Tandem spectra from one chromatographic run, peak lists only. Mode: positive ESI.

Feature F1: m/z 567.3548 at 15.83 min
549.421 3
540.341 4
531.461 4
508.252 100
507.381 8
485.241 4
467.306 3
435.240 5
162.967 21
132.946 3
111.118 3
104.970 5
104.060 14
86.084 17

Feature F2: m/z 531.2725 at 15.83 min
391.310 5
263.156 3
236.138 3
235.216 4
187.084 5
186.055 17
185.074 15
184.064 27
135.065 3
134.085 15
133.077 40
120.093 100
111.150 5
81.067 4

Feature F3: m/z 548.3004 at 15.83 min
532.305 9
412.259 3
398.177 3
397.240 1
264.182 9
263.074 9
243.021 1
135.047 2
134.095 6
133.063 18
120.126 38
119.086 100
111.051 3
68.963 1

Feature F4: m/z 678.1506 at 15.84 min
201.109 93
200.142 100
183.107 55
182.174 49
157.100 14
156.066 15
155.097 77
154.093 94
137.102 10
126.154 10
112.110 11
98.114 17
70.011 10
68.972 17

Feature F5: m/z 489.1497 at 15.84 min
471.363 9
419.045 6
415.182 5
411.149 72
401.131 4
393.142 7
392.429 14
135.072 5
133.104 7
122.976 63
120.162 5
119.139 9
105.055 100
95.073 9

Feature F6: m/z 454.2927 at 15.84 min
437.294 9
314.340 100
313.248 12
305.276 5
231.151 18
209.170 4
165.067 7
133.068 11
121.040 14
88.973 14
85.085 5
83.060 5
81.022 5
56.965 8

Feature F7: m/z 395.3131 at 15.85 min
378.287 11
377.223 15
362.276 100
339.200 9
335.276 12
196.177 8
195.199 15
186.132 12
132.977 16
109.041 7
95.025 11
89.093 15
85.050 11
71.018 14

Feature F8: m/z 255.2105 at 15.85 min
213.125 27
199.016 100
195.171 25
185.153 29
173.106 26
171.043 38
157.030 30
143.063 23
109.007 25
97.118 25
95.083 24
83.010 21
69.036 29
57.023 44

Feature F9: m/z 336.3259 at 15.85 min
320.272 4
319.270 3
281.249 100
225.109 15
123.034 3
121.144 3
109.059 5
97.038 5
95.126 7
83.073 5
81.060 6
68.981 4
67.013 3
56.942 7

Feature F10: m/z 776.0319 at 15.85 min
716.906 71
650.742 50
579.962 65
543.864 84
515.911 74
512.122 69
511.784 100
510.959 70
469.742 51
441.872 54
427.738 63
401.252 61
385.738 52
303.137 97

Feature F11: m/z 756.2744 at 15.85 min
573.409 4
571.560 4
519.346 4
282.344 100
278.225 4
221.268 5
184.023 26
123.027 6
113.107 8
109.043 9
97.085 9
95.093 11
85.111 4
81.041 9

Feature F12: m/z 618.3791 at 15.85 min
421.232 8
420.232 8
419.273 2
365.155 12
364.184 15
363.213 8
308.138 3
144.069 15
143.073 43
142.073 100
133.078 2
119.097 5
89.070 5
88.031 48

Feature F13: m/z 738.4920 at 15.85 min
722.421 12
610.333 100
609.475 19
484.322 14
483.059 20
265.136 14
256.942 11
213.176 12
201.041 14
184.090 68
169.016 27
165.085 19
124.975 27
121.079 18

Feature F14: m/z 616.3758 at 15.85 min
475.325 5
419.229 19
363.193 38
307.161 7
142.131 100

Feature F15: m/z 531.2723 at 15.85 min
476.155 4
239.013 6
237.171 3
225.060 5
221.052 4
187.028 4
186.072 8
185.095 6
184.005 8
134.061 7
133.063 15
121.064 9
120.066 52
119.040 100

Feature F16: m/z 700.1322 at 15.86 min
551.187 98
519.108 46
300.058 35
298.280 38
295.957 43
240.099 51
239.002 69
227.055 100
226.013 42
225.047 88
221.168 49
184.097 42
153.032 73
72.989 32

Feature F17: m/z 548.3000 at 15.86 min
507.329 19
491.319 46
369.118 32
345.357 19
299.043 39
295.144 39
239.056 100
225.048 47
221.087 76
167.063 18
146.889 23
120.108 36
119.049 62
74.074 20

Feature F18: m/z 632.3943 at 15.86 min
531.379 5
530.200 6
476.123 6
449.193 4
411.018 3
397.217 3
263.105 4
183.967 9
158.100 6
142.015 4
133.074 4
119.132 23
102.077 100
88.992 3

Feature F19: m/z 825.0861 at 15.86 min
764.041 27
707.173 14
565.349 11
463.234 12
455.285 15
420.756 14
351.289 16
247.026 22
229.218 27
226.959 100
199.157 15
179.048 29
150.976 20
123.165 21

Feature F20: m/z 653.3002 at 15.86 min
635.293 4
597.268 100
541.184 17
369.186 65
367.132 23
337.136 4
313.098 32
285.139 3
283.142 9
229.068 3
227.153 3
184.140 5
180.960 10
82.994 12

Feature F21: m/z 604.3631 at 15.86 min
419.288 22
363.190 46
321.994 16
307.100 8
267.976 17
262.966 6
184.047 8
133.135 8
130.007 100
119.108 10
102.086 7
89.090 6
88.078 21
74.035 37

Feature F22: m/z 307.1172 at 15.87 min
251.237 89
250.843 100
233.225 4
175.104 1
153.156 6
57.080 42

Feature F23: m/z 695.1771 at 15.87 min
652.621 28
552.953 31
552.539 30
525.734 42
510.975 36
468.993 34
349.343 29
200.065 100
184.003 63
182.002 70
154.111 71
120.859 28
117.084 32
109.059 25

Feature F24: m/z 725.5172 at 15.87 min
669.372 14
654.464 13
618.740 17
618.359 21
517.600 14
467.264 15
409.264 32
353.120 50
335.202 14
215.991 25
184.088 100
123.038 39
102.014 29
84.025 15

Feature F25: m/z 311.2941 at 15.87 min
311.296 76
293.140 19
255.111 28
239.020 100
225.075 44
221.032 94
109.130 29
97.102 19
95.067 22
90.996 19
83.060 27
72.973 23
69.018 34
56.984 30

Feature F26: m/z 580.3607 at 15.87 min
534.357 2
478.248 3
269.008 1
184.084 100
104.129 10
86.095 4

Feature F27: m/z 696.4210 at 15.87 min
637.482 11
637.148 6
625.561 4
513.411 100
491.464 5
465.110 6
283.241 4
282.019 4
225.158 3
183.986 25
182.995 4
146.986 4
123.011 5
86.078 4

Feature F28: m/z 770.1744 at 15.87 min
739.219 20
714.168 15
634.269 17
612.967 16
533.484 17
371.374 18
343.047 16
328.187 18
292.345 27
273.953 16
220.156 22
217.034 17
184.106 100
103.996 23

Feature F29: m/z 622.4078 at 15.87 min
566.232 13
565.202 2
510.111 3
184.061 100
125.038 1
86.034 2

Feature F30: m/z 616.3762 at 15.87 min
476.327 3
420.253 9
419.248 5
364.188 17
363.243 14
308.164 2
307.121 3
143.025 29
142.087 100
88.115 14

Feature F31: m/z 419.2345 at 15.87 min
364.203 100
363.241 20
308.107 99
307.166 50
252.065 43
251.125 41
171.219 2
57.998 2
56.981 7

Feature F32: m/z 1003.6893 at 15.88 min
946.472 9
932.477 12
859.720 9
703.364 10
562.608 10
529.441 34
518.474 11
508.282 42
496.451 40
247.185 8
184.023 100
178.983 10
133.010 10
104.027 50

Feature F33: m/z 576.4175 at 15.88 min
499.383 40
397.310 31
379.262 57
263.151 32
245.185 19
159.013 100
133.093 4
123.081 4
117.121 6
109.096 4
102.120 99
95.091 5
85.077 7
81.087 4

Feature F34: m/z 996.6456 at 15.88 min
522.400 27
521.362 16
501.275 14
500.352 29
499.414 19
498.389 41
497.570 21
480.272 12
479.548 11
186.039 14
185.073 31
184.037 100
104.108 67
83.937 9

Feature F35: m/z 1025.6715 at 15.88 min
551.386 2
530.495 7
529.502 6
512.447 1
511.371 2
497.389 16
496.399 17
492.267 2
479.323 4
478.374 4
185.039 12
184.097 100
124.995 2
86.100 5

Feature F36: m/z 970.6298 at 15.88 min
787.372 2
598.124 4
568.705 2
497.502 2
496.381 100
478.920 2
478.577 9
478.159 10
313.216 3
266.065 2
184.061 49
132.856 2
124.951 3
104.120 40

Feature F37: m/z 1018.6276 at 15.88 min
544.384 2
523.312 6
522.394 6
497.342 17
496.378 17
485.364 2
479.350 4
478.376 4
185.075 12
184.083 100
125.067 2
105.136 3
104.128 21
86.076 5

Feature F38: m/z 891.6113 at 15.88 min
475.326 6
419.257 27
399.265 10
363.180 81
357.239 18
339.263 100
265.003 8
247.269 31
191.172 6
135.149 6
121.062 9
110.882 5
95.050 5
81.063 5

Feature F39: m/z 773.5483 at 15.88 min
524.177 20
509.071 17
419.296 100
363.393 35
363.074 90
307.339 30
299.081 26
261.867 17
239.115 42
225.065 55
221.073 24
211.077 21
184.072 95
149.000 30

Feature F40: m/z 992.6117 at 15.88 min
518.388 4
511.401 1
510.396 1
497.321 77
496.458 74
479.442 18
478.466 16
459.343 5
314.351 2
313.375 3
258.175 3
185.031 14
184.170 100
125.119 2

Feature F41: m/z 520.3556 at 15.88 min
520.352 31
502.358 13
461.321 28
460.364 6
337.261 2
315.276 1
258.086 2
184.859 1
184.094 100
146.998 2
105.118 6
60.019 2

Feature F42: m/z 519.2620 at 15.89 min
460.284 100
459.326 16
416.280 1
314.323 6
313.326 2
147.019 7
105.082 16
104.081 57

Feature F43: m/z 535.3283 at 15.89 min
499.376 7
476.293 41
475.216 15
420.225 9
419.253 35
364.159 14
363.170 88
307.100 13
238.927 6
184.101 20
105.117 20
104.066 100
86.013 11
59.947 6

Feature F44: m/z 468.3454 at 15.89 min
451.340 18
450.309 6
283.113 39
257.262 7
239.198 4
195.164 7
184.027 27
177.109 22
133.022 64
104.068 79
89.027 100
85.081 14
70.942 19
56.962 16

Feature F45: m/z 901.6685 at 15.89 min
542.436 18
475.243 29
419.392 33
419.068 25
363.169 94
356.341 12
315.163 12
307.070 25
203.157 100
185.086 23
183.923 20
137.155 16
111.111 16
82.967 14

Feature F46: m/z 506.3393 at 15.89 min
488.298 4
475.171 5
447.189 3
419.154 12
365.316 5
363.200 25
268.138 7
233.004 5
184.030 16
123.068 3
104.049 100
102.097 4
88.105 5
86.059 10

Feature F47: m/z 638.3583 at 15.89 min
621.372 8
582.150 8
532.303 8
526.186 9
506.174 7
497.278 100
473.215 9
453.442 13
441.167 9
364.233 10
363.096 12
267.964 14
185.040 7
184.023 99

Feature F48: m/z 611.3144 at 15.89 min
496.336 24
356.140 100
355.014 52
321.945 49
285.052 16
268.212 25
267.818 18
262.936 14
240.219 14
185.089 14
183.965 92
104.108 38
86.052 17
73.059 16

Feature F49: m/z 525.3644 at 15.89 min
507.418 2
498.281 7
497.361 4
496.379 6
479.321 5
478.318 6
284.071 4
282.047 1
187.030 8
185.997 29
185.031 43
184.092 100
104.123 12
86.033 5

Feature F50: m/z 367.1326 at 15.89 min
350.294 5
333.410 3
312.253 7
306.299 22
244.850 3
202.174 3
198.041 100
197.018 92
105.980 14
87.994 4
87.041 3
84.969 5
70.955 5
58.948 7

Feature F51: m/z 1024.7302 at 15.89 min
529.388 11
511.405 2
496.334 28
478.378 7
313.322 1
258.053 1
184.857 2
184.093 100
125.043 2

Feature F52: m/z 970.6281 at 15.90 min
728.528 13
664.590 26
565.252 38
556.870 12
498.267 100
497.705 30
497.190 43
477.242 12
395.138 19
289.277 12
258.728 16
183.992 21
161.172 14
103.934 23

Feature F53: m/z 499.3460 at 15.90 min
481.377 35
479.393 3
422.345 3
379.313 4
316.358 5
314.389 4
260.131 3
187.066 19
186.076 78
185.106 64
184.218 100
159.095 7
125.102 2
60.084 4

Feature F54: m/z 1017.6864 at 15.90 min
522.424 11
504.437 2
496.401 29
478.438 7
258.127 1
184.793 1
184.017 100
125.038 2
104.128 21
86.122 5

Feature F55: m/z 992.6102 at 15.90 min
499.357 29
498.364 55
497.388 56
496.405 28
481.385 8
480.399 14
479.352 14
478.364 6
314.314 2
187.139 2
186.073 19
185.063 34
184.124 100
86.107 8

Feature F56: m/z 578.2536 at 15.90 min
560.394 14
525.207 14
507.228 17
490.351 5
466.063 9
322.039 100
294.041 10
284.008 22
268.027 87
262.951 39
184.028 56
104.111 92
102.071 18
86.085 29

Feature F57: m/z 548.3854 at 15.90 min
531.326 5
411.197 2
397.170 3
263.126 10
235.183 1
186.060 2
184.988 3
184.003 9
133.124 13
119.094 100
111.048 2
105.139 2
104.131 7
74.093 7

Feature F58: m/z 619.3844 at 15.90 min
365.145 4
364.114 4
320.167 4
309.231 4
225.941 6
184.122 26
144.032 12
143.115 18
142.023 30
133.091 8
119.139 8
104.051 14
89.069 25
88.088 100

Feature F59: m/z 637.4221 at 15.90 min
583.069 2
581.393 8
581.045 10
525.262 16
469.317 4
419.302 4
392.963 2
363.210 20
353.355 2
307.065 2
185.001 19
184.042 100
109.073 2
86.072 3

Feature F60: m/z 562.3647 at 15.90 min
532.260 9
525.168 5
507.174 9
506.153 5
488.351 4
473.227 5
426.323 21
306.039 5
294.044 8
268.038 11
118.983 4
104.102 4
102.096 6
88.078 100

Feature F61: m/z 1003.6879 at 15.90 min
893.807 4
815.180 3
693.120 3
510.397 85
509.964 4
508.302 4
498.396 4
497.264 7
496.368 47
492.338 4
459.085 6
184.064 100
118.143 4
86.002 4

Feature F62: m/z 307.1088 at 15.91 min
252.079 100
251.089 32
154.116 1
132.981 1
101.040 2
58.968 1
58.011 5
56.908 14

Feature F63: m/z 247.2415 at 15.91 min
150.035 29
149.020 40
136.141 54
135.140 57
122.112 78
121.098 100
109.036 28
108.039 43
107.116 50
93.026 54
81.016 44
79.068 40
69.001 26
67.034 35

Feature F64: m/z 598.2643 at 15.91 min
552.294 96
496.259 100
493.250 12
478.288 14
324.030 11
314.074 41
310.053 8
281.976 94
272.023 13
255.928 10
255.044 11
184.021 39
104.109 30
86.063 10

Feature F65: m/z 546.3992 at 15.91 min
546.406 30
528.430 15
363.321 1
291.228 1
258.085 2
184.892 1
184.117 100
133.095 1
125.044 2
104.098 70
89.091 1
60.010 2

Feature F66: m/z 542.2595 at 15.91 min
483.294 100
209.198 13
184.052 28
146.981 8
133.069 6
125.035 6
111.033 8
104.036 68
97.062 21
86.113 10
83.065 16
71.052 7
69.012 11
56.988 8

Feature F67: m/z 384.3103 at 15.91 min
253.029 8
227.089 100
209.075 9
179.110 9
165.074 98
139.177 14
135.049 11
133.174 25
121.043 73
89.125 45
85.084 48
70.970 42
58.895 9
56.927 22

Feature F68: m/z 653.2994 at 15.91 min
637.314 27
598.273 100
597.459 14
541.141 18
524.044 16
418.257 14
370.266 36
369.126 37
368.162 32
313.013 23
184.099 76
104.029 29
95.079 14
83.023 19

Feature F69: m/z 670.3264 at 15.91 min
653.221 100
596.184 26
567.042 26
566.078 58
510.072 37
500.130 25
498.289 23
495.010 37
433.112 34
421.731 24
355.127 53
185.102 34
183.962 49
129.892 32

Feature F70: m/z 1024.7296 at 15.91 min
531.405 4
530.455 5
529.503 4
498.372 10
497.343 15
496.384 13
480.336 5
479.402 4
478.368 4
186.066 6
185.046 23
184.075 100
105.099 5
104.099 25

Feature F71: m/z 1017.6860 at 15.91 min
524.384 5
523.334 4
522.410 2
498.390 7
497.311 12
496.323 15
479.282 3
478.370 4
186.063 7
185.041 19
184.098 100
105.113 4
104.094 27
86.096 6

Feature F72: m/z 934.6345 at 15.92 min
622.094 11
621.617 10
542.562 8
518.353 22
459.260 23
314.267 11
309.142 12
308.001 23
272.110 8
228.039 25
184.057 43
105.029 11
104.054 100
86.061 9

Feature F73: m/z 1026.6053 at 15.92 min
532.248 7
530.389 5
499.140 6
498.362 12
497.194 18
496.353 16
479.290 9
478.390 6
185.985 10
185.003 26
183.980 100
105.014 14
104.091 55
86.097 14

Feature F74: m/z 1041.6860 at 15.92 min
546.431 55
544.259 4
528.361 11
496.379 42
486.247 5
485.172 4
478.342 11
461.230 6
460.237 6
459.325 8
184.023 100
146.979 7
104.071 81
86.098 10

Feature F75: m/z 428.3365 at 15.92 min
271.122 33
204.074 60
203.141 100
186.077 17
185.117 27
165.082 16
140.162 17
139.090 32
133.087 8
121.103 29
89.073 12
85.083 10
71.059 28
56.952 16

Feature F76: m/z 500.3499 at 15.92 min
482.398 34
380.349 6
306.271 8
188.049 11
187.075 37
186.035 94
185.033 60
184.028 70
158.961 12
107.099 8
106.122 31
104.113 100
87.070 9
86.090 10

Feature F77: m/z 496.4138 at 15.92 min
419.250 7
313.250 100
258.190 42
240.172 4
199.181 3
126.107 4
106.085 94
103.978 18
99.955 6
99.103 5
97.996 4
88.899 24
86.993 23
85.887 5

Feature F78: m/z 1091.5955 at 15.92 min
1055.822 1
595.392 3
497.473 3
496.406 79
478.954 4
478.361 17
419.510 2
313.266 3
258.219 2
184.097 100
124.925 2
105.145 2
104.128 58
86.025 6

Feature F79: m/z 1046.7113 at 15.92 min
943.588 2
551.395 45
518.401 41
492.703 2
492.283 75
459.323 100
378.992 3
368.344 3
346.275 29
313.116 5
184.029 7
146.949 28
104.073 57
86.122 16

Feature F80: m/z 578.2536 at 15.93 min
526.342 29
508.241 26
322.995 100
322.006 76
285.023 16
283.986 19
269.010 69
268.113 86
262.943 30
183.994 23
104.996 13
104.065 66
102.129 23
86.091 39

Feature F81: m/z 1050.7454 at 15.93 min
961.564 10
555.290 20
554.340 6
553.975 5
553.266 4
499.171 6
498.128 6
497.469 6
478.322 5
284.047 8
256.968 6
184.043 100
104.118 52
86.069 12

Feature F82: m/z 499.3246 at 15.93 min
481.385 35
479.414 3
422.335 3
379.363 3
316.333 5
315.286 3
314.349 3
260.070 2
187.080 20
186.091 77
185.088 64
184.081 100
159.126 6
125.033 2

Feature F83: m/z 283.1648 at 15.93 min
149.053 1
142.059 100
135.100 2
121.085 2
111.078 1
109.069 2
95.023 3
88.084 39
85.075 2
81.039 3
71.101 3
69.039 5
56.973 5
54.941 12

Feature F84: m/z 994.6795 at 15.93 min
499.339 31
498.376 55
497.385 57
496.394 27
481.385 7
480.392 13
479.401 16
478.343 7
186.064 17
185.064 29
184.113 100
124.982 3
104.127 86
87.113 3

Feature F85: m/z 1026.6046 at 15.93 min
600.507 21
498.268 36
497.018 17
496.175 22
479.447 30
478.168 24
357.750 16
260.204 23
186.135 18
185.205 64
184.177 60
183.846 62
105.053 16
104.110 100

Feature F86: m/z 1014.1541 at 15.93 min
519.342 20
518.914 2
518.328 40
460.248 46
459.220 100
458.706 1
415.331 1
314.190 2
313.264 5
146.939 6
105.125 8

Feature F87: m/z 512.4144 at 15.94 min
495.356 9
477.398 7
327.145 34
282.994 4
239.133 5
184.053 35
177.154 22
133.040 87
117.091 5
104.094 14
89.007 100
85.093 11
71.052 12
56.965 12

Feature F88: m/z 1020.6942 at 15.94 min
554.248 5
553.154 3
525.329 4
498.330 12
497.456 23
496.333 23
479.368 10
478.381 12
185.973 5
185.050 17
184.029 100
105.059 7
104.113 77
86.003 9

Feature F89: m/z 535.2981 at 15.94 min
535.304 34
476.244 42
475.214 6
459.228 6
363.229 7
239.063 5
184.030 9
123.010 4
121.017 5
120.082 11
119.087 14
105.109 28
104.117 100
86.041 13

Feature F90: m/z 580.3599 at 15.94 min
535.210 4
525.345 2
521.331 4
479.211 6
476.039 1
450.068 1
420.269 2
323.917 2
185.040 26
184.008 100
105.041 7
104.082 18
87.106 2
86.022 6

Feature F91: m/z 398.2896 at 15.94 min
255.044 6
227.068 13
165.003 13
135.018 8
133.003 12
121.038 14
120.068 60
119.091 100
111.001 6
85.113 20
73.037 39
71.064 27
68.994 5
57.000 18

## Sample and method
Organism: Homo sapiens
Mass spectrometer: Orbitrap Eclipse
This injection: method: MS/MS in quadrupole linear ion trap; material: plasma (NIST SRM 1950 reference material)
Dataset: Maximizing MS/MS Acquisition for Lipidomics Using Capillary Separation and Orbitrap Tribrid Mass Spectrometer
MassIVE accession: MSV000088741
